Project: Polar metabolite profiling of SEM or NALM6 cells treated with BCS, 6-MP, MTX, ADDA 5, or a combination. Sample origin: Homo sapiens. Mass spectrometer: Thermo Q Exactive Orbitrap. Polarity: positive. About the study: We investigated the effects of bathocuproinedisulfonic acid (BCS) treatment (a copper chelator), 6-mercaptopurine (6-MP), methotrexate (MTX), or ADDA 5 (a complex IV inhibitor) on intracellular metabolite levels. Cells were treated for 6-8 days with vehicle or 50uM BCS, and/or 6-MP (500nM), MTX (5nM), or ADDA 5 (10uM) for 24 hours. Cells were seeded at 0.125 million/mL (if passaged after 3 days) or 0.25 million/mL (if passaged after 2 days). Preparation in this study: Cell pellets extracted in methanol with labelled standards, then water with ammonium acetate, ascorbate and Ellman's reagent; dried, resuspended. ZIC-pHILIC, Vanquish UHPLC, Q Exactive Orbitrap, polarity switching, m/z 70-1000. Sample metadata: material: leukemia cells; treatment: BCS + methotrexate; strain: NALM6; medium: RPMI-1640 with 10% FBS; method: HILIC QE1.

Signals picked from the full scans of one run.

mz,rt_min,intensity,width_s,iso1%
374.362,15.29,3.4e4,7,-
172.169,15.29,3.3e4,10,-
244.154,15.29,3.2e4,29,-
170.044,15.29,3.2e4,26,-
158.986,15.29,3.2e4,39,-
363.010,15.32,5.1e4,169,-
72.068,15.32,4.9e4,13,-
154.086,15.32,3.9e4,85,-
158.081,15.32,3.8e4,20,-
322.992,15.32,3.3e4,33,-
117.138,15.38,3.7e4,33,-
338.341,15.38,3.6e4,29,-
449.337,15.40,9.3e4,102,-
116.045,15.40,8.4e4,28,-
368.163,15.40,5.8e4,52,-
830.969,15.40,4.5e4,26,-
189.196,15.40,4.4e4,52,-
135.055,15.40,4.4e4,115,-
180.109,15.40,4.2e4,77,-
175.180,15.40,4.2e4,16,-
179.035,15.40,4.1e4,13,-
167.106,15.40,3.4e4,21,-
186.112,15.40,3.3e4,18,-
157.028,15.40,3.2e4,26,-
101.071,15.43,6.7e5,34,-
749.993,15.43,1.1e5,28,33
519.259,15.43,1.1e5,18,-
89.107,15.43,8.5e4,52,-
709.934,15.43,5.9e4,16,-
118.082,15.43,4.5e4,64,-
196.133,15.43,4.0e4,65,-
237.169,15.43,3.7e4,26,-
301.089,15.43,3.5e4,11,-
172.096,15.43,3.3e4,31,-
130.097,15.43,3.2e4,10,-
226.159,15.46,3.7e4,121,-
397.991,15.46,3.7e4,23,-
140.959,15.48,3.5e4,20,-
98.071,15.51,3.1e5,10,-
113.034,15.57,3.3e4,23,-
137.034,15.57,3.1e4,18,-
298.994,15.59,3.7e4,51,-
220.925,15.59,3.4e4,18,-
76.039,15.62,1.1e5,5,-
114.066,15.62,5.3e4,10,-
174.112,15.68,3.8e4,13,-
710.077,15.70,7.3e4,10,-
120.023,15.70,4.1e4,33,-
364.023,15.70,3.5e4,64,-
189.087,15.73,7.5e4,33,-
130.097,15.73,3.8e4,54,-
158.081,15.73,3.3e4,15,-
207.097,15.76,1.5e5,41,-
123.091,15.76,4.4e4,161,-
121.028,15.76,4.2e4,111,-
167.034,15.76,3.8e4,103,-
169.133,15.76,3.5e4,11,-
151.021,15.76,3.4e4,10,-
798.998,15.78,7.1e5,26,35
803.953,15.78,1.7e5,23,35
525.280,15.78,4.4e4,33,-
208.169,15.78,3.7e4,13,-
250.177,15.78,3.4e4,25,-
213.123,15.78,3.3e4,18,-
261.121,15.78,3.2e4,29,-
825.934,15.81,5.7e4,29,-
452.246,15.81,4.9e4,46,-
201.123,15.84,3.6e4,56,-
456.231,15.87,5.0e4,124,-
152.082,15.87,3.3e4,26,-
244.154,15.89,4.5e4,20,-
172.169,15.89,4.1e4,48,-
374.362,15.89,3.1e4,10,-
163.075,15.92,4.4e4,92,-
377.984,15.92,3.5e4,18,-
236.124,15.92,3.1e4,16,-
145.108,15.95,3.6e4,59,-
446.980,15.95,3.5e4,21,-
710.219,15.95,3.4e4,13,-
109.101,15.95,3.3e4,25,-
193.122,15.98,3.6e4,57,-
209.153,16.00,3.3e4,8,-
244.088,16.00,3.3e4,46,-
151.021,16.00,3.1e4,18,-
302.244,16.03,6.8e4,133,-
245.194,16.03,3.7e4,26,-
237.108,16.06,5.0e4,54,-
354.151,16.06,3.8e4,15,-
164.034,16.06,3.6e4,34,-
174.001,16.06,3.3e4,18,-
325.143,16.06,3.2e4,36,-
72.044,16.09,3.4e4,33,-
182.009,16.09,3.4e4,31,-
154.990,16.11,4.0e4,29,-
237.169,16.14,4.1e4,29,-
137.034,16.14,3.8e4,36,-
227.127,16.14,3.8e4,18,-
273.167,16.14,3.4e4,23,-
118.090,16.14,3.3e4,11,-
205.060,16.14,3.3e4,46,-
168.029,16.19,3.5e4,20,-
186.112,16.19,3.5e4,41,-
451.010,16.22,5.1e4,20,-
114.066,16.30,5.9e4,25,-
98.096,16.33,4.1e4,59,-
163.079,16.36,4.4e4,100,-
126.066,16.36,3.4e4,48,-
218.948,16.36,3.3e4,11,-
135.055,16.36,3.3e4,77,-
208.045,16.36,3.2e4,10,-
442.037,16.39,4.9e4,118,-
130.086,16.41,3.3e4,8,-
227.066,16.47,3.1e4,25,-
121.028,16.49,3.8e4,49,-
174.001,16.49,3.4e4,16,-
421.000,16.52,2.6e5,20,17
311.944,16.52,4.6e4,44,-
123.091,16.52,3.8e4,28,-
300.216,16.52,3.4e4,13,-
453.016,16.52,3.4e4,15,-
238.180,16.55,3.7e4,31,-
425.955,16.58,1.0e5,20,-
119.081,16.58,4.6e4,61,-
447.937,16.60,6.3e4,20,-
196.133,16.60,3.8e4,57,-
132.065,16.60,3.3e4,23,-
452.245,16.60,3.2e4,36,-
144.043,16.63,4.2e4,16,-
118.081,16.63,3.6e4,79,-
140.070,16.63,3.4e4,38,-
180.101,16.63,3.4e4,18,-
182.009,16.63,3.2e4,20,-
190.034,16.66,3.5e4,10,-
278.903,16.66,3.3e4,41,-
250.178,16.69,3.1e4,15,-
176.103,16.71,1.1e5,43,-
160.133,16.71,4.0e4,23,-
208.045,16.71,3.7e4,16,-
354.151,16.71,3.4e4,25,-
118.090,16.74,3.5e4,31,-
185.026,16.74,3.1e4,18,-
338.034,16.80,3.1e4,18,-
100.039,16.82,3.6e4,23,-
192.076,16.82,3.6e4,41,-
621.318,16.85,3.8e4,8,-
209.153,16.88,3.4e4,13,-
84.081,16.88,3.4e4,15,-
710.363,16.90,8.0e4,31,-
237.993,16.90,3.6e4,16,-
132.065,16.93,3.1e4,13,-
710.219,16.96,7.6e4,54,-
157.060,16.96,4.1e4,85,-
175.180,16.96,3.6e4,89,-
177.087,16.99,1.5e5,43,-
164.103,17.04,4.3e4,16,-
326.105,17.04,3.7e4,20,-
196.169,17.04,3.7e4,30,-
272.185,17.04,3.6e4,66,-
299.073,17.04,3.2e4,11,-
400.884,17.07,4.0e4,26,-
118.090,17.07,3.9e4,18,-
201.123,17.07,3.8e4,44,-
222.112,17.07,3.7e4,26,-
174.001,17.07,3.6e4,28,-
158.986,17.10,4.1e4,72,-
153.000,17.10,3.8e4,23,-
170.044,17.10,3.5e4,11,-
145.097,17.10,3.3e4,13,-
118.090,17.12,3.6e4,10,-
106.086,17.18,4.5e4,43,-
237.169,17.18,3.6e4,46,-
173.136,17.23,3.9e4,16,-
136.075,17.23,3.1e4,16,-
186.944,17.26,3.2e4,11,-
118.050,17.29,3.9e4,205,-
299.073,17.29,3.5e4,11,-
227.073,17.29,3.4e4,25,-
157.028,17.31,3.3e4,13,-
208.169,17.34,3.4e4,13,-
121.076,17.37,3.4e4,8,-
